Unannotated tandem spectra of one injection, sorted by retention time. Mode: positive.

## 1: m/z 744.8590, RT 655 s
peak 184.0702 I=262 | peak 185.0785 I=214
peak 198.9788 I=205 | peak 200.9540 I=375
peak 226.9544 I=459 | peak 228.9616 I=238
peak 259.0963 I=266 | peak 265.9662 I=697
peak 269.9883 I=254 | peak 270.9809 I=689
peak 294.9485 I=210 | peak 311.0453 I=230
peak 311.1570 I=274 | peak 336.9286 I=999
peak 404.9226 I=383 | peak 406.9606 I=314
peak 422.3477 I=222 | peak 433.2890 I=290
peak 649.6404 I=250 | peak 705.4874 I=246
peak 742.4947 I=226 | peak 742.8201 I=290

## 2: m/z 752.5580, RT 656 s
peak 125.1327 I=503 | peak 158.9673 I=488
peak 164.0058 I=456 | peak 226.9568 I=999
peak 269.2236 I=599 | peak 294.9653 I=440
peak 296.0053 I=416 | peak 336.9255 I=583
peak 337.2878 I=464 | peak 339.3005 I=424
peak 361.2741 I=471 | peak 418.3123 I=448
peak 442.2458 I=471 | peak 446.9289 I=519
peak 525.3954 I=503 | peak 570.5195 I=591
peak 624.8633 I=456 | peak 685.4252 I=448
peak 706.5046 I=464 | peak 709.5270 I=512
peak 750.5615 I=424 | peak 752.5588 I=967

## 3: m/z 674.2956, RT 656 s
peak 129.9914 I=207 | peak 137.0540 I=226
peak 150.1340 I=207 | peak 200.9548 I=999
peak 201.9600 I=150 | peak 226.9518 I=305
peak 265.9648 I=175 | peak 266.9767 I=185
peak 270.9767 I=204 | peak 286.9471 I=197
peak 294.9445 I=165 | peak 336.9292 I=792
peak 362.9406 I=216 | peak 366.9097 I=197
peak 494.2887 I=156 | peak 513.8950 I=197
peak 605.3081 I=146 | peak 615.5504 I=146
peak 642.4270 I=223 | peak 654.5956 I=146
peak 671.4189 I=153 | peak 674.2966 I=681

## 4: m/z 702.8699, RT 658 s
peak 132.9863 I=70 | peak 158.9656 I=137
peak 159.9762 I=75 | peak 184.0742 I=194
peak 186.0789 I=68 | peak 200.9554 I=71
peak 226.9530 I=999 | peak 227.9544 I=82
peak 236.1314 I=80 | peak 265.2674 I=68
peak 266.2861 I=62 | peak 279.2688 I=68
peak 294.9449 I=225 | peak 337.2778 I=73
peak 339.2922 I=203 | peak 362.9256 I=314
peak 404.9036 I=72 | peak 430.9244 I=80
peak 432.9121 I=67 | peak 498.9145 I=66
peak 656.7614 I=64 | peak 700.0236 I=87

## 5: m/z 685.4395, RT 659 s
peak 135.0021 I=338 | peak 150.1292 I=285
peak 158.9669 I=190 | peak 175.0329 I=201
peak 226.9555 I=205 | peak 230.9369 I=194
peak 242.9261 I=171 | peak 263.1291 I=235
peak 265.9582 I=220 | peak 270.9833 I=171
peak 298.9246 I=220 | peak 305.1000 I=194
peak 366.9059 I=209 | peak 398.8711 I=171
peak 580.7856 I=228 | peak 619.5488 I=433
peak 619.6109 I=292 | peak 620.5193 I=247
peak 640.7634 I=175 | peak 683.4395 I=179
peak 683.5514 I=399 | peak 685.4377 I=999

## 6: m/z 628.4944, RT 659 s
peak 158.9633 I=165 | peak 197.9750 I=90
peak 214.9638 I=104 | peak 216.9350 I=111
peak 218.9299 I=111 | peak 226.9527 I=346
peak 288.1587 I=113 | peak 294.9311 I=87
peak 308.9149 I=101 | peak 314.1805 I=169
peak 327.1487 I=85 | peak 365.2076 I=92
peak 422.8714 I=125 | peak 423.1907 I=89
peak 476.4269 I=84 | peak 534.8854 I=97
peak 560.5053 I=999 | peak 561.5037 I=440
peak 562.5049 I=129 | peak 586.4301 I=94
peak 625.3758 I=82 | peak 625.6319 I=89

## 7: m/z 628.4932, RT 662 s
peak 123.0421 I=296 | peak 132.9863 I=212
peak 135.0044 I=192 | peak 158.9669 I=284
peak 201.9629 I=236 | peak 218.9202 I=324
peak 226.9534 I=887 | peak 311.2970 I=232
peak 312.2820 I=216 | peak 322.8863 I=248
peak 329.2507 I=208 | peak 341.3587 I=284
peak 352.9052 I=204 | peak 353.9242 I=200
peak 422.9369 I=256 | peak 456.8624 I=204
peak 458.1224 I=220 | peak 560.5065 I=999
peak 561.5071 I=559 | peak 562.4103 I=192
peak 562.5201 I=200 | peak 626.4064 I=188

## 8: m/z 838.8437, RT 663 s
peak 158.9627 I=215 | peak 173.0847 I=178
peak 226.9537 I=964 | peak 286.9572 I=143
peak 289.0512 I=140 | peak 294.9354 I=408
peak 362.9324 I=936 | peak 363.9394 I=254
peak 364.9263 I=193 | peak 430.9170 I=999
peak 499.9010 I=138 | peak 500.9169 I=146
peak 520.8345 I=127 | peak 566.8990 I=228
peak 569.2985 I=127 | peak 586.5072 I=132
peak 769.5855 I=130 | peak 770.8293 I=140
peak 771.4981 I=146 | peak 772.5228 I=233
peak 778.5400 I=162 | peak 809.5909 I=135

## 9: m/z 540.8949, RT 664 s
peak 132.9863 I=469 | peak 135.0038 I=987
peak 140.9586 I=178 | peak 158.9625 I=396
peak 159.0964 I=226 | peak 180.0768 I=230
peak 197.9817 I=283 | peak 200.9550 I=922
peak 202.9568 I=230 | peak 226.9530 I=259
peak 232.9069 I=178 | peak 264.2732 I=999
peak 270.9767 I=190 | peak 282.2701 I=194
peak 285.1261 I=206 | peak 294.1831 I=295
peak 294.9414 I=243 | peak 301.2120 I=275
peak 331.8922 I=206 | peak 337.0460 I=190
peak 378.9504 I=230 | peak 492.5391 I=579

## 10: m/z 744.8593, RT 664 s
peak 135.0021 I=476 | peak 184.0727 I=390
peak 200.9544 I=873 | peak 226.9523 I=886
peak 270.9833 I=364 | peak 294.9448 I=417
peak 326.9975 I=390 | peak 336.9348 I=999
peak 339.0806 I=370 | peak 404.9186 I=668
peak 413.8225 I=463 | peak 458.2459 I=377
peak 469.9225 I=483 | peak 472.9048 I=602
peak 472.9123 I=820 | peak 474.1273 I=337
peak 475.9448 I=351 | peak 483.3326 I=410
peak 538.9482 I=357 | peak 540.8893 I=582
peak 542.9254 I=344 | peak 620.5228 I=490

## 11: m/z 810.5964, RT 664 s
peak 90.9752 I=127 | peak 135.1051 I=135
peak 150.1286 I=999 | peak 151.1355 I=123
peak 175.0303 I=131 | peak 184.0744 I=451
peak 200.9539 I=123 | peak 207.9985 I=305
peak 226.9533 I=353 | peak 270.9767 I=123
peak 324.9063 I=116 | peak 336.9281 I=152
peak 374.2810 I=127 | peak 390.8510 I=119
peak 401.9432 I=127 | peak 470.9417 I=121
peak 472.9043 I=193 | peak 547.4504 I=116
peak 625.5259 I=146 | peak 749.5313 I=337
peak 750.5229 I=222 | peak 808.5946 I=220

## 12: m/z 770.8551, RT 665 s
peak 158.9627 I=296 | peak 184.0742 I=195
peak 226.9541 I=999 | peak 227.9485 I=91
peak 256.9704 I=105 | peak 270.9669 I=92
peak 294.9376 I=99 | peak 341.2095 I=99
peak 362.9290 I=620 | peak 364.9148 I=91
peak 414.2639 I=89 | peak 430.9163 I=516
peak 431.9352 I=223 | peak 451.8904 I=92
peak 494.5776 I=98 | peak 498.9051 I=89
peak 539.8218 I=92 | peak 566.1261 I=110
peak 585.5340 I=113 | peak 619.5309 I=143
peak 703.6457 I=94 | peak 768.8359 I=113

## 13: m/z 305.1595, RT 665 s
peak 91.0511 I=357 | peak 103.0766 I=447
peak 132.0836 I=439 | peak 173.9997 I=406
peak 212.2401 I=999 | peak 213.2311 I=398
peak 236.8292 I=106 | peak 288.1688 I=292
peak 290.1655 I=276 | peak 303.1737 I=406
peak 305.1593 I=747

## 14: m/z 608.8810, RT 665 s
peak 123.9445 I=141 | peak 158.9648 I=203
peak 181.0797 I=121 | peak 197.9900 I=146
peak 200.9532 I=999 | peak 226.9542 I=324
peak 265.9655 I=246 | peak 270.9779 I=137
peak 272.9774 I=112 | peak 285.0153 I=128
peak 306.3318 I=137 | peak 312.9858 I=110
peak 336.8341 I=146 | peak 336.9244 I=246
peak 355.0716 I=212 | peak 356.0676 I=251
peak 420.8521 I=128 | peak 565.4445 I=105
peak 573.4468 I=153 | peak 598.8280 I=119
peak 602.8087 I=114 | peak 606.6848 I=114

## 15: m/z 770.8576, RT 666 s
peak 113.1072 I=101 | peak 135.0056 I=107
peak 158.9651 I=216 | peak 175.9531 I=120
peak 184.0754 I=284 | peak 185.0812 I=138
peak 226.9541 I=999 | peak 227.9523 I=189
peak 228.9511 I=115 | peak 244.0969 I=109
peak 294.9452 I=224 | peak 310.9260 I=122
peak 353.2020 I=107 | peak 362.9288 I=976
peak 391.1305 I=109 | peak 430.9144 I=525
peak 446.3106 I=107 | peak 488.8922 I=103
peak 494.5569 I=113 | peak 498.9012 I=152
peak 655.5685 I=103 | peak 729.6279 I=117

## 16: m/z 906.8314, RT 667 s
peak 158.9637 I=180 | peak 226.9512 I=606
peak 243.9463 I=122 | peak 265.9582 I=156
peak 283.0297 I=132 | peak 362.9358 I=347
peak 430.9160 I=999 | peak 432.9142 I=140
peak 460.9296 I=118 | peak 494.5587 I=178
peak 498.9026 I=395 | peak 500.9016 I=111
peak 556.9111 I=120 | peak 566.8937 I=213
peak 619.5168 I=109 | peak 620.5228 I=162
peak 634.8673 I=172 | peak 634.9379 I=140
peak 653.5776 I=107 | peak 835.6130 I=154
peak 845.0630 I=124 | peak 867.3607 I=111

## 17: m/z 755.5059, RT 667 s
peak 120.9674 I=167 | peak 135.0069 I=162
peak 158.9654 I=384 | peak 159.9737 I=143
peak 183.0884 I=164 | peak 184.0765 I=300
peak 200.9601 I=209 | peak 218.9152 I=143
peak 270.9767 I=146 | peak 310.9330 I=170
peak 361.2758 I=254 | peak 363.3123 I=164
peak 404.9116 I=156 | peak 430.9093 I=185
peak 472.8998 I=140 | peak 488.8658 I=140
peak 490.8435 I=146 | peak 612.5551 I=233
peak 619.5289 I=999 | peak 620.5317 I=485
peak 621.5365 I=191 | peak 709.4979 I=178

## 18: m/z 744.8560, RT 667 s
peak 158.9644 I=299 | peak 184.0727 I=293
peak 193.1021 I=333 | peak 226.9511 I=459
peak 265.9637 I=626 | peak 270.9823 I=494
peak 294.9448 I=293 | peak 333.9424 I=321
peak 362.9267 I=448 | peak 404.9232 I=431
peak 406.9614 I=327 | peak 413.9156 I=293
peak 430.9152 I=534 | peak 469.9418 I=287
peak 472.9117 I=999 | peak 473.9119 I=402
peak 542.9305 I=482 | peak 545.5615 I=333
peak 608.8686 I=316 | peak 608.9565 I=321
peak 633.8301 I=344 | peak 742.5814 I=442

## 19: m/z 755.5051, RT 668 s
peak 129.9877 I=112 | peak 135.0021 I=206
peak 146.9806 I=118 | peak 155.0086 I=140
peak 158.9675 I=490 | peak 164.0079 I=129
peak 166.0181 I=168 | peak 184.0731 I=138
peak 209.0783 I=138 | peak 226.9523 I=475
peak 230.9248 I=110 | peak 362.9291 I=116
peak 392.3058 I=131 | peak 485.3093 I=129
peak 530.8105 I=114 | peak 540.8798 I=120
peak 574.8345 I=116 | peak 611.5229 I=172
peak 619.5317 I=999 | peak 620.5332 I=473
peak 711.4073 I=129 | peak 753.5605 I=163

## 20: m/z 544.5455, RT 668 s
peak 135.0062 I=792 | peak 152.0494 I=255
peak 167.9805 I=276 | peak 172.1094 I=393
peak 200.9585 I=262 | peak 200.9636 I=344
peak 226.9649 I=448 | peak 230.9187 I=282
peak 247.1317 I=324 | peak 256.9672 I=324
peak 270.9802 I=999 | peak 272.9164 I=282
peak 281.1311 I=324 | peak 311.2980 I=386
peak 343.1385 I=276 | peak 414.8353 I=241
peak 485.2904 I=289 | peak 487.3181 I=241
peak 524.2374 I=310 | peak 541.4460 I=255
peak 541.5016 I=282 | peak 544.5438 I=723

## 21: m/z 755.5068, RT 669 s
peak 164.0101 I=116 | peak 183.2204 I=124
peak 184.0768 I=218 | peak 218.9211 I=106
peak 226.9526 I=256 | peak 308.3065 I=142
peak 324.8813 I=96 | peak 336.9265 I=169
peak 337.2799 I=98 | peak 362.9312 I=114
peak 365.3065 I=114 | peak 441.2042 I=98
peak 495.5860 I=108 | peak 557.9025 I=102
peak 619.5323 I=999 | peak 620.5333 I=600
peak 621.5259 I=153 | peak 622.5272 I=106
peak 623.5456 I=145 | peak 685.4304 I=161
peak 686.4614 I=96 | peak 693.6038 I=96

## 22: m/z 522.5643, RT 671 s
peak 167.0583 I=153 | peak 176.9762 I=153
peak 200.9497 I=213 | peak 226.9529 I=146
peak 242.2906 I=176 | peak 254.2785 I=161
peak 271.3110 I=213 | peak 274.1968 I=165
peak 282.3303 I=202 | peak 284.2933 I=176
peak 296.1560 I=161 | peak 298.9195 I=382
peak 308.9044 I=176 | peak 320.8546 I=153
peak 391.8589 I=206 | peak 465.2681 I=213
peak 489.3455 I=228 | peak 492.7943 I=180
peak 520.2669 I=172 | peak 520.4258 I=150
peak 520.5847 I=389 | peak 522.5590 I=999

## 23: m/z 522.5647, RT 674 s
peak 158.9684 I=141 | peak 198.9956 I=214
peak 208.9460 I=152 | peak 230.9399 I=115
peak 252.1345 I=107 | peak 254.2783 I=115
peak 270.3186 I=146 | peak 285.2068 I=104
peak 286.3204 I=96 | peak 322.8791 I=93
peak 341.0330 I=101 | peak 357.1590 I=155
peak 361.2742 I=113 | peak 408.4555 I=132
peak 436.4598 I=149 | peak 464.5128 I=107
peak 498.8478 I=76 | peak 520.1216 I=79
peak 520.3088 I=127 | peak 520.4349 I=144
peak 520.5837 I=374 | peak 522.5635 I=999

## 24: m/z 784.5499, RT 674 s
peak 107.0748 I=60 | peak 118.1186 I=65
peak 122.0974 I=999 | peak 123.0950 I=374
peak 124.0865 I=192 | peak 158.9684 I=62
peak 184.0755 I=361 | peak 226.9505 I=426
peak 242.9261 I=75 | peak 244.9877 I=64
peak 362.9395 I=64 | peak 375.9423 I=61
peak 378.8969 I=67 | peak 379.9235 I=62
peak 507.1498 I=68 | peak 599.5295 I=66
peak 607.3871 I=90 | peak 647.5712 I=105
peak 663.4604 I=191 | peak 664.4528 I=118
peak 685.4403 I=66 | peak 725.4998 I=67

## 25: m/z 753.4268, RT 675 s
peak 120.9648 I=96 | peak 129.9899 I=128
peak 158.9695 I=85 | peak 164.0095 I=124
peak 226.9546 I=190 | peak 336.9342 I=93
peak 337.2799 I=146 | peak 339.2976 I=86
peak 376.8960 I=84 | peak 619.5281 I=217
peak 620.5446 I=125 | peak 645.5482 I=85
peak 685.4409 I=999 | peak 686.4446 I=630
peak 687.4525 I=162 | peak 707.5009 I=85
peak 709.5242 I=112 | peak 710.4062 I=81
peak 712.3992 I=116 | peak 750.5588 I=98
peak 751.0277 I=86 | peak 751.5505 I=84

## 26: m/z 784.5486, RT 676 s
peak 122.0966 I=999 | peak 123.0964 I=140
peak 124.0883 I=204 | peak 158.9666 I=92
peak 184.0731 I=238 | peak 200.9540 I=102
peak 217.1168 I=80 | peak 226.9561 I=125
peak 227.9524 I=73 | peak 311.9375 I=67
peak 375.9400 I=90 | peak 378.9275 I=85
peak 401.9495 I=75 | peak 495.2804 I=82
peak 534.8768 I=65 | peak 594.8459 I=65
peak 607.3930 I=145 | peak 645.5330 I=87
peak 663.7725 I=76 | peak 664.4639 I=100
peak 685.4442 I=165 | peak 782.5512 I=96

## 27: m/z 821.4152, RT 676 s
peak 135.0021 I=197 | peak 136.1190 I=215
peak 152.1452 I=278 | peak 156.1423 I=200
peak 158.9687 I=190 | peak 159.9663 I=197
peak 161.1073 I=573 | peak 164.1464 I=243
peak 184.0754 I=225 | peak 195.0095 I=193
peak 226.9535 I=250 | peak 226.9769 I=190
peak 298.9264 I=200 | peak 336.9233 I=359
peak 343.0132 I=208 | peak 344.8660 I=215
peak 352.8991 I=204 | peak 434.8955 I=204
peak 534.4252 I=222 | peak 685.4395 I=999
peak 686.4396 I=869 | peak 687.4504 I=327

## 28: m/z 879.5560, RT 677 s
peak 158.9684 I=79 | peak 215.1595 I=70
peak 216.9219 I=115 | peak 217.1071 I=999
peak 218.1103 I=109 | peak 226.9545 I=190
peak 239.0857 I=75 | peak 336.9255 I=95
peak 362.9289 I=95 | peak 537.9144 I=79
peak 540.8825 I=157 | peak 566.8784 I=98
peak 606.8946 I=70 | peak 608.8579 I=71
peak 608.8932 I=184 | peak 634.8878 I=74
peak 654.8196 I=75 | peak 676.8513 I=96
peak 676.9326 I=101 | peak 678.9035 I=103
peak 685.4484 I=80 | peak 785.7702 I=74

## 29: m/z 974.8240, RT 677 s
peak 106.9494 I=206 | peak 109.0985 I=217
peak 226.9562 I=221 | peak 243.9353 I=240
peak 257.1555 I=247 | peak 311.1682 I=217
peak 313.1760 I=206 | peak 362.9256 I=450
peak 430.9138 I=737 | peak 437.1898 I=203
peak 498.9051 I=324 | peak 566.8987 I=999
peak 587.8768 I=299 | peak 608.2545 I=232
peak 631.6224 I=277 | peak 634.8822 I=693
peak 640.9448 I=195 | peak 702.8571 I=310
peak 770.5190 I=251 | peak 772.5764 I=210
peak 860.7910 I=195 | peak 909.5229 I=199

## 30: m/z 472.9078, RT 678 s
peak 129.9877 I=335 | peak 132.9909 I=341
peak 134.0234 I=329 | peak 135.0075 I=999
peak 158.9659 I=383 | peak 172.1287 I=347
peak 183.0696 I=347 | peak 197.0799 I=592
peak 200.9527 I=508 | peak 202.9909 I=371
peak 226.9499 I=329 | peak 261.1539 I=263
peak 277.1377 I=329 | peak 319.1920 I=389
peak 321.0543 I=323 | peak 331.8958 I=359
peak 348.2709 I=269 | peak 402.2209 I=311
peak 411.2759 I=353 | peak 432.2622 I=323
peak 470.3906 I=287 | peak 471.4012 I=347

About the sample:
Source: Homo sapiens
Instrument: maXis
Preparation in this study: Sputum extracted sequentially with ethyl acetate then methanol, dried, redissolved in methanol. Bruker maXis qTOF, water/acetonitrile gradient with 0.1% formic acid, positive mode data-dependent MS/MS.
Material: sputum
Extract: ethyl acetate then methanol
Method: maXis qTOF, positive mode
Clinical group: cystic fibrosis
Data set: 4y longitudinal
Tags: cystic fibrosis, sputum
Repository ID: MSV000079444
